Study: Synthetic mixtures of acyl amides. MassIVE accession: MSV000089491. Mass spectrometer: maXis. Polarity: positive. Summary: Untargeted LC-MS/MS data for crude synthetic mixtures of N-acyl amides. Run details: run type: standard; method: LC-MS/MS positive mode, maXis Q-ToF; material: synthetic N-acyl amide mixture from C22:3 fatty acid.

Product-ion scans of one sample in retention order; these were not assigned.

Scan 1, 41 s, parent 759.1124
(121.0653,283)
(122.0667,32)
(138.0916,164)
(139.0930,17)
(477.9972,16)
(540.0011,37)
(622.0283,999)
(623.0331,137)

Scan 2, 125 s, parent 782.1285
(144.0809,999)
(145.0845,100)
(161.1089,157)
(622.0297,137)
(623.0233,33)

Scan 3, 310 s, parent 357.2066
(93.0709,46)
(107.0863,46)
(117.0713,65)
(144.0808,999)
(145.0836,72)
(171.0946,83)
(197.1112,55)
(214.1329,247)
(357.2098,395)

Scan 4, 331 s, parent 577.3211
(144.0820,461)
(145.0875,72)
(161.1038,77)
(208.0445,52)
(220.0406,55)
(235.0498,61)
(417.2237,107)
(543.2623,67)
(544.2837,77)
(575.3157,75)
(577.3224,999)

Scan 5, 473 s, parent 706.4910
(95.0605,139)
(95.0863,22)
(112.0875,198)
(271.1216,17)
(304.2435,21)
(322.2495,999)
(323.2538,200)
(324.2556,22)
(331.2628,44)
(384.3019,19)
(424.3326,265)
(425.3372,66)
(426.3377,23)
(442.3422,140)
(443.3477,28)
(460.3067,57)
(461.3191,19)
(462.3073,19)
(478.3221,197)
(479.3228,80)
(480.3191,101)
(706.4919,208)

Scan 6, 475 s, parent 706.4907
(95.0614,74)
(112.0878,134)
(123.0421,28)
(131.0851,22)
(193.0875,21)
(237.1085,20)
(251.1270,21)
(267.1245,21)
(304.2389,32)
(322.2503,999)
(323.2549,162)
(324.2508,30)
(420.2744,26)
(424.3356,139)
(425.3348,41)
(442.3438,160)
(443.3512,34)
(445.3339,23)
(460.3106,30)
(478.3212,149)
(480.3201,31)
(706.4934,205)

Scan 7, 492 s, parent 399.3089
(93.0696,11)
(107.0856,13)
(109.0663,7)
(119.0843,13)
(121.0629,23)
(121.1012,6)
(137.0588,14)
(144.0787,8)
(177.0881,9)
(197.0803,11)
(384.3225,7)
(397.2822,6)
(399.3082,999)

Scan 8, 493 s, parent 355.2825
(81.0688,54)
(95.0847,143)
(109.1017,57)
(118.0849,55)
(119.0862,59)
(133.0689,62)
(133.1010,69)
(161.1340,51)
(355.2843,999)

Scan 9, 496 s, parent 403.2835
(109.1013,59)
(133.1011,42)
(144.0798,46)
(185.0945,39)
(195.0964,40)
(209.0868,55)
(255.1230,41)
(345.2426,40)
(400.3109,77)
(401.2819,39)
(403.2835,999)

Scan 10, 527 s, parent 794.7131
(112.0874,12)
(372.3268,179)
(373.3325,33)
(374.3412,174)
(375.3442,42)
(386.3429,29)
(388.3571,17)
(443.3993,22)
(445.4106,16)
(758.6923,13)
(759.6915,13)
(761.6581,22)
(776.7023,999)
(777.7056,577)
(778.7085,155)
(779.7057,19)
(794.7155,220)

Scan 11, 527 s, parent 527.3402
(119.0862,26)
(121.0624,22)
(123.0418,43)
(144.0812,999)
(145.0847,140)
(147.1167,22)
(161.1055,44)
(184.1094,23)
(208.1076,22)
(209.0806,25)
(260.1446,23)
(331.2623,28)
(364.2606,23)
(393.2791,22)
(428.3314,25)
(456.3279,20)
(473.3544,99)
(474.3565,35)
(491.3670,21)
(492.3668,27)
(510.3205,33)
(525.2786,19)

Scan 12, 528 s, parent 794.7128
(333.2818,10)
(372.3263,196)
(373.3304,41)
(374.3432,182)
(375.3476,44)
(386.3398,10)
(388.3571,14)
(443.3981,30)
(444.4015,12)
(445.4166,12)
(759.6741,10)
(760.6751,11)
(761.6516,15)
(776.7024,999)
(777.7061,550)
(778.7092,163)
(779.7090,24)
(794.7116,167)
